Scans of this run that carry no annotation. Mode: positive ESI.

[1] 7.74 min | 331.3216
269.2666 100% / 98.9845 46%
270.2697 21% / 268.2633 15%
302.8669 6% / 258.8770 6%
176.9890 4%

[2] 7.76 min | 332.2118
270.2697 100% / 332.2124 67%
98.9846 46% / 269.2666 31%
210.0561 18% / 304.8645 18%
260.8748 16% / 268.2633 12%
228.0669 12% / 271.2726 10%

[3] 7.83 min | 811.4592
811.4586 100% / 559.2503 26%
679.4149 10% / 427.2081 2%
560.2584 2% / 680.4218 2%
293.8763 1% / 192.0184 1%
471.2654 1% / 366.1783 1%

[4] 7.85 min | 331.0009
269.2667 100% / 98.9845 23%
268.2634 15% / 270.2698 11%
302.8666 3%

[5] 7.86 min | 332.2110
270.2697 100% / 332.2122 61%
98.9845 45% / 269.2667 27%
210.0559 15% / 304.8646 15%
268.2635 12% / 260.8750 10%
271.2725 10% / 228.0665 9%

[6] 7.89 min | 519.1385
299.0614 100% / 167.0551 51%
91.0578 33% / 344.9769 28%
149.0448 18% / 281.0509 12%
359.0284 12% / 239.0951 11%
300.0619 6% / 73.0473 5%

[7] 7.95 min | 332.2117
270.2698 100% / 332.2124 61%
98.9846 40% / 269.2667 27%
210.0562 15% / 304.8641 13%
260.8745 13% / 268.2633 10%
271.2729 10% / 228.0668 9%

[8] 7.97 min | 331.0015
269.2667 100% / 98.9846 20%
268.2634 14% / 270.2698 10%
302.8671 4% / 258.8773 3%

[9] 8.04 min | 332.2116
270.2697 100% / 332.2122 60%
98.9845 39% / 269.2666 27%
210.0561 15% / 304.8643 15%
260.8745 12% / 268.2635 10%
228.0667 10% / 271.2718 9%

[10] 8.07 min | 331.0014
269.2666 100% / 98.9845 23%
268.2632 14% / 270.2697 10%
302.8669 3% / 258.8770 3%

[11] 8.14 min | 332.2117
270.2698 100% / 332.2124 60%
98.9846 41% / 269.2666 27%
210.0560 17% / 304.8649 15%
268.2634 13% / 260.8747 12%
271.2727 9% / 228.0667 9%

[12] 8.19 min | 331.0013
269.2666 100% / 98.9845 22%
268.2633 14% / 270.2697 11%
302.8663 4% / 258.8770 3%

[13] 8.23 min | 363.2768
266.2476 100% / 302.2245 65%
297.0640 25% / 267.2523 9%
336.8026 7% / 271.0850 4%
253.0751 4% / 261.9447 4%
279.0548 3% / 285.9433 3%

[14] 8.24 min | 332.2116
270.2698 100% / 332.2123 53%
98.9845 44% / 269.2667 29%
210.0561 16% / 304.8644 15%
260.8750 14% / 268.2633 12%
228.0664 10% / 271.2725 9%

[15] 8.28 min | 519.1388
299.0616 100% / 167.0553 43%
91.0579 24% / 344.9761 23%
149.0449 16% / 281.0506 11%
239.0946 11% / 300.0629 6%
359.0278 5% / 223.0634 5%

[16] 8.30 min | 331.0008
269.2666 100% / 98.9846 20%
268.2632 15% / 270.2697 11%

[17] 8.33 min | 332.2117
270.2697 100% / 332.2125 56%
98.9846 37% / 269.2667 28%
304.8649 16% / 210.0560 14%
268.2633 13% / 260.8748 13%
271.2726 10% / 228.0667 8%

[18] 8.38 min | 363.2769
266.2479 100% / 302.2244 71%
297.0640 14% / 267.2515 9%
336.8043 9% / 261.9452 4%
303.2288 3% / 279.0540 3%
98.9849 3%

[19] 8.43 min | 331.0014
269.2666 100% / 98.9846 21%
268.2632 15% / 270.2698 10%
302.8668 4%

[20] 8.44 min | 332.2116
270.2697 100% / 332.2122 57%
98.9846 38% / 269.2668 28%
304.8644 14% / 210.0561 13%
268.2633 13% / 260.8748 12%
271.2727 10% / 228.0665 8%

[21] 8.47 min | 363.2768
266.2478 100% / 302.2238 65%
297.0641 25% / 267.2515 11%
279.0545 5% / 336.8014 4%
303.2281 4% / 261.9463 4%
271.0855 3%

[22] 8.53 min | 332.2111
270.2697 100% / 332.2122 59%
98.9845 35% / 269.2666 28%
304.8643 15% / 210.0562 14%
260.8745 13% / 268.2635 12%
271.2728 10% / 228.0666 8%

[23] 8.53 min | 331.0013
269.2666 100% / 98.9845 20%
268.2633 14% / 270.2697 10%
302.8672 3%

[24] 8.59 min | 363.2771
266.2479 100% / 302.2242 76%
297.0641 18% / 67.0043 13%
336.8026 9% / 267.2515 4%
303.2279 4% / 279.9555 4%
271.0858 3% / 261.9452 3%

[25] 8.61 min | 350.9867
101.0601 100% / 290.2451 94%
350.9861 44% / 274.9789 42%
139.0155 34% / 274.8721 26%
272.9816 23% / 196.9746 10%
59.0499 9% / 198.9716 5%

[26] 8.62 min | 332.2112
270.2696 100% / 332.2122 50%
98.9845 36% / 269.2666 28%
304.8649 14% / 210.0561 13%
268.2633 12% / 260.8742 11%
271.2725 10% / 228.0663 7%

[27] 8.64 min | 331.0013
269.2666 100% / 98.9845 17%
268.2633 14% / 270.2696 11%
302.8671 3%

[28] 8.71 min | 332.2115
270.2698 100% / 332.2124 54%
98.9846 30% / 269.2667 30%
304.8644 15% / 260.8748 13%
210.0561 12% / 268.2634 11%
271.2731 8% / 228.0667 7%

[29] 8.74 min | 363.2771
266.2476 100% / 302.2245 80%
297.0633 21% / 267.2520 9%
279.0550 5% / 271.0851 4%
266.2747 4% / 102.0551 4%
59.0499 3% / 253.0741 3%

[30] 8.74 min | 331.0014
269.2665 100% / 98.9845 19%
268.2632 15% / 270.2697 11%
302.8666 3%

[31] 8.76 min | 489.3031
489.3038 100% / 264.0398 2%
362.7814 1% / 419.7841 1%
338.9290 1% / 407.1324 1%

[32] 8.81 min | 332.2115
270.2697 100% / 332.2124 59%
98.9846 35% / 269.2667 28%
304.8647 14% / 260.8750 12%
268.2635 11% / 210.0561 11%
271.2725 9% / 228.0665 6%

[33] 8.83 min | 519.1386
299.0615 100% / 167.0554 45%
91.0578 34% / 344.9759 29%
149.0448 15% / 300.0637 13%
281.0509 12% / 359.0291 10%
239.0950 9% / 73.0475 4%

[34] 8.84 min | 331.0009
269.2666 100% / 98.9845 20%
268.2633 15% / 270.2698 10%
302.8671 3%

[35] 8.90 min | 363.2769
266.2478 100% / 302.2241 83%
297.0642 22% / 267.2514 9%
253.0755 7% / 336.8039 6%
261.9456 4% / 279.0557 3%

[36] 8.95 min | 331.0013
269.2665 100% / 98.9845 18%
268.2632 15% / 270.2695 11%
302.8670 3%

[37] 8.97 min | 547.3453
547.3454 100% / 269.2104 2%
500.4369 2% / 70.0656 2%
527.2452 1% / 439.0495 1%
131.0106 1% / 143.0347 1%

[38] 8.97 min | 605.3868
605.3875 100% / 323.0415 2%
100.8762 2% / 342.6983 1%

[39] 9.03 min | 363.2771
266.2477 100% / 302.2242 79%
297.0638 22% / 336.8019 8%
303.2288 8% / 59.0499 7%
267.2516 4% / 279.0536 4%
102.0555 4% / 261.9452 3%

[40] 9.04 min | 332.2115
270.2697 100% / 332.2123 50%
98.9845 31% / 269.2665 30%
304.8645 13% / 210.0558 11%
268.2633 11% / 260.8747 10%
271.2723 9% / 228.0668 6%

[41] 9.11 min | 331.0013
269.2666 100% / 98.9845 16%
268.2633 14% / 270.2697 11%
302.8666 3%

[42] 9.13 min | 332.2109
270.2698 100% / 332.2123 50%
98.9845 31% / 269.2667 29%
304.8645 13% / 260.8747 12%
268.2634 12% / 271.2727 10%
210.0563 10% / 228.0667 5%

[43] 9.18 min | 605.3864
605.3873 100% / 429.1109 1%
367.9547 1% / 150.9726 1%
52.9220 1%

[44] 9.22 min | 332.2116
270.2697 100% / 332.2123 51%
98.9845 32% / 269.2667 28%
304.8647 13% / 268.2634 12%
260.8748 11% / 271.2729 10%
210.0560 9% / 228.0663 6%

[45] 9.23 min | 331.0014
269.2667 100% / 98.9846 16%
268.2634 14% / 270.2699 10%
302.8674 3%

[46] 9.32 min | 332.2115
270.2696 100% / 332.2121 51%
98.9845 32% / 269.2665 28%
304.8642 14% / 260.8746 13%
268.2632 11% / 271.2725 9%
210.0558 9% / 228.0665 6%

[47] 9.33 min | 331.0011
269.2665 100% / 98.9845 17%
268.2632 15% / 270.2698 11%
302.8666 3%

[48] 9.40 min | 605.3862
605.3870 100% / 66.9703 15%
199.8834 2% / 312.3312 2%
246.0187 2% / 266.2793 1%
50.9023 1%

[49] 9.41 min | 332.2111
270.2697 100% / 332.2122 49%
98.9845 28% / 269.2665 27%
304.8644 14% / 268.2632 11%
271.2730 11% / 260.8749 10%
210.0559 9% / 228.0664 5%

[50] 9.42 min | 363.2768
266.2476 100% / 302.2241 88%
297.0642 20% / 267.2504 7%
279.0539 4% / 336.8037 3%
57.0707 3%

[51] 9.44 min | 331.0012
269.2665 100% / 98.9845 18%
268.2632 14% / 270.2696 11%
302.8668 3%

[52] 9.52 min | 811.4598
811.4577 100% / 679.4118 13%
398.1514 3% / 553.4800 3%

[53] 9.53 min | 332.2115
270.2698 100% / 332.2122 47%
98.9845 31% / 269.2666 27%
304.8645 13% / 268.2632 10%
260.8745 10% / 271.2723 9%
210.0561 8% / 228.0667 5%

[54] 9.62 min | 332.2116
270.2697 100% / 332.2122 47%
269.2666 29% / 98.9845 28%
304.8644 12% / 260.8746 12%
268.2632 12% / 271.2724 10%
210.0562 9% / 228.0665 5%

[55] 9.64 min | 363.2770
266.2478 100% / 302.2243 99%
297.0645 23% / 267.2515 9%
336.8033 8% / 303.2286 8%
253.0752 4% / 261.9452 4%
279.0524 4% / 59.0499 3%

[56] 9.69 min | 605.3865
605.3870 100% / 66.6956 20%
491.0089 2% / 577.1406 2%
106.2197 1% / 107.7268 1%
57.4986 1% / 75.7926 1%
54.8215 1%

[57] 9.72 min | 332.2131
270.2710 100% / 332.2138 48%
269.2679 29% / 98.9850 27%
304.8659 12% / 260.8759 12%
268.2645 10% / 271.2740 10%
210.0568 8% / 228.0675 5%

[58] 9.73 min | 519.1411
299.0617 100% / 167.0553 50%
344.9772 35% / 91.0577 29%
149.0447 18% / 281.0502 16%
300.0618 9% / 359.0287 8%
239.0945 8% / 513.8666 4%

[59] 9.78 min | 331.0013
269.2666 100% / 98.9846 17%
268.2632 15% / 270.2698 10%

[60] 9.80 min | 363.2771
266.2477 100% / 302.2244 85%
297.0641 22% / 336.8035 10%
267.2512 7% / 303.2272 6%
279.0545 4% / 272.8738 4%
59.0499 4% / 261.9464 3%

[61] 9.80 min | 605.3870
605.3865 100% / 66.9503 10%
274.2691 2% / 317.0419 2%
68.0161 1% / 359.3233 1%
51.9692 1% / 53.9694 1%

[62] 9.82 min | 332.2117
270.2698 100% / 332.2124 48%
269.2667 29% / 98.9846 28%
304.8646 13% / 268.2632 12%
260.8752 11% / 271.2726 11%
210.0562 7% / 228.0664 4%

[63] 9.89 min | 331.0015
269.2667 100% / 98.9845 16%
268.2633 15% / 270.2700 11%
302.8671 3%

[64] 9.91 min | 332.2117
270.2698 100% / 332.2125 47%
269.2667 29% / 98.9846 25%
304.8646 12% / 268.2635 12%
260.8748 11% / 271.2725 10%
210.0561 7% / 228.0670 4%

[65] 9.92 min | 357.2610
357.2610 100% / 296.2950 11%
91.0578 8% / 296.2229 7%
188.9914 4% / 287.0090 3%
271.8897 3% / 257.0999 2%
302.8686 2% / 262.8841 2%

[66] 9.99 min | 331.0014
269.2667 100% / 98.9846 16%
268.2634 14% / 270.2698 11%

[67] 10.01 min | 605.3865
605.3875 100% / 402.3458 2%
113.9951 1% / 87.0299 1%

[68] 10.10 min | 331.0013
269.2667 100% / 98.9846 16%
268.2634 14% / 270.2699 11%

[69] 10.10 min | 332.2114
270.2698 100% / 332.2123 45%
269.2667 28% / 98.9845 25%
304.8647 13% / 268.2633 12%
260.8750 11% / 271.2727 10%
210.0563 7% / 228.0669 4%

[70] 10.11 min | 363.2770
266.2475 100% / 302.2242 99%
297.0645 29% / 336.8040 8%
303.2260 8% / 271.0856 5%
285.9453 4% / 267.2505 4%
279.0539 4% / 253.0745 3%

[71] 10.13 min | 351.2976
290.2452 100% / 101.0600 70%
274.9786 25% / 139.0154 21%
272.9820 15% / 274.8726 14%
351.2982 11% / 291.2479 9%
336.2765 9% / 59.0500 7%

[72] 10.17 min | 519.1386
299.0612 100% / 167.0554 39%
91.0577 29% / 344.9773 29%
149.0452 19% / 359.0286 16%
300.0625 15% / 239.0948 12%
447.2963 12% / 281.0520 12%

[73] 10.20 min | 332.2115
270.2697 100% / 332.2123 45%
269.2665 29% / 98.9845 25%
304.8643 12% / 268.2632 12%
260.8747 10% / 271.2726 9%
210.0560 7% / 303.8661 4%

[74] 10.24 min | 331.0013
269.2665 100% / 268.2633 15%
98.9845 14% / 270.2697 11%

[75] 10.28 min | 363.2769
302.2245 100% / 266.2477 83%
297.0643 21% / 303.2284 9%
336.8020 7% / 279.0539 6%

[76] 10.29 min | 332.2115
270.2698 100% / 332.2124 45%
269.2667 27% / 98.9846 24%
304.8645 11% / 268.2635 11%
271.2725 10% / 260.8748 9%
210.0561 7% / 303.8679 4%

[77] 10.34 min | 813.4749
813.4746 100% / 559.2518 20%
681.4300 12% / 496.1185 2%
682.4392 1%

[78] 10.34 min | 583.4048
101.0601 100% / 59.0498 16%
84.9439 3%

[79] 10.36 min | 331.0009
269.2667 100% / 268.2634 15%
98.9846 14% / 270.2698 11%
302.8663 3%

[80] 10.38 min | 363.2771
266.2478 100% / 302.2244 99%
297.0643 32% / 66.9669 14%
303.2278 10% / 336.8022 9%
271.0859 9% / 253.0751 8%
267.2519 7% / 279.0542 7%

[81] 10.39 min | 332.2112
270.2698 100% / 332.2125 44%
269.2668 27% / 98.9845 24%
260.8746 12% / 268.2635 11%
304.8644 11% / 271.2726 11%
210.0560 6% / 303.8667 4%

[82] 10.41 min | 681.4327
681.4337 100% / 427.2086 21%
66.9937 7% / 66.9898 2%
428.2128 2% / 146.1259 1%
103.9629 1% / 540.6298 1%
617.7844 1%

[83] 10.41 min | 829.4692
669.4347 100% / 529.3640 37%
829.4686 30% / 661.4001 29%
670.4356 18% / 557.3945 9%
136.1681 6% / 415.2095 5%
433.2227 5% / 108.9888 5%

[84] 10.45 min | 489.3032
489.3029 100% / 336.8020 1%
418.9925 1% / 362.7818 1%
99.9892 1% / 129.1021 1%
51.9623 1%

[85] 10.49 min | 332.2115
270.2698 100% / 332.2124 42%
269.2666 29% / 98.9846 28%
268.2635 12% / 304.8647 11%
271.2727 10% / 260.8746 9%
210.0560 6% / 303.8670 5%

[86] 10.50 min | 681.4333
681.4330 100% / 427.2087 20%
428.2112 1%

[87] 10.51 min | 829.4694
669.4340 100% / 529.3637 41%
829.4684 40% / 661.4034 28%
670.4354 20% / 557.3959 15%
575.2453 6% / 530.3698 6%
415.2099 5% / 744.4372 5%

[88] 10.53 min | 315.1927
256.8788 100% / 300.8685 89%
254.2119 39% / 254.2482 39%
269.2667 23% / 282.8576 23%
301.8701 15% / 238.8676 14%
257.8795 14% / 297.1814 7%

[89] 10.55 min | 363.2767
302.2243 100% / 266.2477 69%
297.0650 21% / 336.8035 10%
353.1725 9% / 279.0539 6%
303.2269 6% / 261.9444 5%
271.0860 4% / 267.2503 3%

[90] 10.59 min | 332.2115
270.2698 100% / 332.2124 42%
269.2666 30% / 98.9846 26%
268.2631 11% / 304.8644 10%
260.8749 9% / 271.2723 9%
210.0561 6% / 313.1468 4%

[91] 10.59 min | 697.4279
529.3635 100% / 669.4313 60%
557.3948 29% / 612.3997 14%
303.1706 13% / 275.1387 12%
530.3698 7% / 697.4187 6%
670.4399 6% / 555.3751 4%

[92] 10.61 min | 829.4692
669.4325 100% / 529.3640 39%
661.4067 36% / 670.4344 20%
557.3957 16% / 415.2061 8%
662.4079 6% / 530.3707 6%
829.4664 6% / 744.4385 6%

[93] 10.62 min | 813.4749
813.4744 100% / 559.2506 18%
681.4313 9% / 560.2551 3%
682.4354 3% / 427.2078 1%

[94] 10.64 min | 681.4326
681.4327 100% / 427.2086 23%
428.2121 2%

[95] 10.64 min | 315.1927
256.8789 100% / 300.8687 86%
254.2117 36% / 254.2479 33%
282.8576 22% / 269.2665 21%
301.8701 13% / 257.8793 13%
238.8678 13% / 176.8681 9%

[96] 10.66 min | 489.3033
489.3022 100% / 353.1707 2%
427.2069 2% / 264.0405 1%
397.1975 1% / 383.1834 1%
428.2149 1% / 282.2946 1%
248.8622 1% / 137.0951 1%

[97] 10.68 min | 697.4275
529.3639 100% / 669.4298 61%
557.3966 25% / 530.3683 18%
612.4013 13% / 415.2090 12%
275.1392 6% / 670.4374 6%
236.1280 5% / 697.4200 4%

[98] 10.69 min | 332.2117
270.2697 100% / 332.2123 41%
269.2667 28% / 98.9846 24%
304.8644 12% / 268.2634 11%
260.8748 11% / 271.2726 10%
210.0558 6% / 303.8671 5%

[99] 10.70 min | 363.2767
302.2242 100% / 266.2477 78%
297.0639 20% / 336.8045 8%
279.0542 7% / 59.0499 4%
303.2281 4% / 261.9452 4%
267.2502 3%

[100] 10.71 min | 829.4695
669.4323 100% / 529.3637 38%
661.4050 32% / 670.4359 18%
557.3948 12% / 415.2089 7%
530.3737 6% / 744.4406 5%
662.4107 4% / 303.1708 4%

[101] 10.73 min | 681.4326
681.4327 100% / 427.2088 22%
428.2119 2%

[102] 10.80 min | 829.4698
669.4325 100% / 661.4052 39%
529.3643 30% / 670.4365 19%
557.3967 13% / 662.3984 4%
829.4648 4% / 415.2105 4%
180.0881 3% / 275.1390 3%

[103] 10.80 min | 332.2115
270.2697 100% / 332.2123 51%
98.9845 33% / 269.2667 29%
304.8645 16% / 260.8748 12%
268.2630 12% / 271.2723 11%
210.0559 8% / 259.8769 4%

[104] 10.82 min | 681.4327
681.4327 100% / 427.2092 22%
549.7060 1% / 516.3727 1%
381.2745 1%

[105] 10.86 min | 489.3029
489.3018 100% / 264.0395 2%
162.8085 1% / 336.8016 1%
223.7925 1% / 220.9773 1%
222.8237 1%

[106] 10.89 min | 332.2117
270.2698 100% / 332.2124 51%
98.9846 27% / 269.2666 27%
304.8646 14% / 268.2635 12%
260.8749 12% / 271.2726 9%
210.0565 6% / 303.8661 4%

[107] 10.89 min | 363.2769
302.2244 100% / 266.2477 69%
297.0645 20% / 336.8046 7%
267.2517 6% / 59.0499 4%
303.2274 3% / 253.0759 3%

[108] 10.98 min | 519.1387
299.0613 100% / 167.0552 49%
91.0578 32% / 344.9752 27%
300.0629 12% / 359.0288 12%
149.0453 11% / 281.0511 10%
73.0474 6% / 239.0942 5%

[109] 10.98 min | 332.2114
270.2698 100% / 332.2123 41%
269.2668 29% / 98.9846 24%
304.8645 13% / 268.2633 11%
260.8748 10% / 271.2726 10%
210.0561 5% / 303.8675 4%

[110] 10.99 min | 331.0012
269.2666 100% / 268.2632 14%
98.9845 14% / 270.2697 11%

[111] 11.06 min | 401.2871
401.2878 100% / 357.1398 21%
181.0859 4% / 219.1743 4%
168.0771 2% / 127.0326 2%
301.1258 2% / 358.1457 1%
69.0706 1% / 59.0499 1%

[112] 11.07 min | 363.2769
302.2242 100% / 266.2476 76%
297.0648 28% / 336.8034 10%
279.0550 4% / 261.9449 4%
303.2275 4% / 59.0498 3%
98.9847 3%

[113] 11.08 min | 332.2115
270.2698 100% / 332.2123 44%
269.2666 29% / 98.9845 26%
268.2634 12% / 304.8643 11%
260.8747 11% / 271.2726 10%
210.0565 5% / 303.8672 5%

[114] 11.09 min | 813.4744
813.4746 100% / 559.2496 18%
681.4331 9% / 682.4296 1%
560.2530 1% / 357.7001 1%

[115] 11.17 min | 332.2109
270.2698 100% / 332.2124 47%
269.2668 29% / 98.9846 26%
304.8647 12% / 268.2634 11%
260.8747 11% / 271.2730 10%
210.0562 6% / 303.8677 4%

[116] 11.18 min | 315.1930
256.8786 100% / 300.8684 94%
254.2119 39% / 254.2481 34%
282.8576 28% / 269.2667 26%
301.8704 16% / 238.8681 16%
257.8799 15% / 176.8683 9%

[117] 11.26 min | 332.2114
270.2697 100% / 332.2124 45%
269.2667 27% / 98.9845 23%
304.8644 14% / 268.2632 12%
260.8749 11% / 271.2724 9%
210.0563 6% / 303.8668 5%

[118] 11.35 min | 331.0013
269.2668 100% / 268.2635 15%
98.9846 14% / 270.2699 11%

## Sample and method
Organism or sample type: Bathymodiolus brooksi
Mass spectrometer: Q Exactive
Preparation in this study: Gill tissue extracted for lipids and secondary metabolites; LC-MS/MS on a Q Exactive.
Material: gill tissue
Title: Bathymodiolus comp
MassIVE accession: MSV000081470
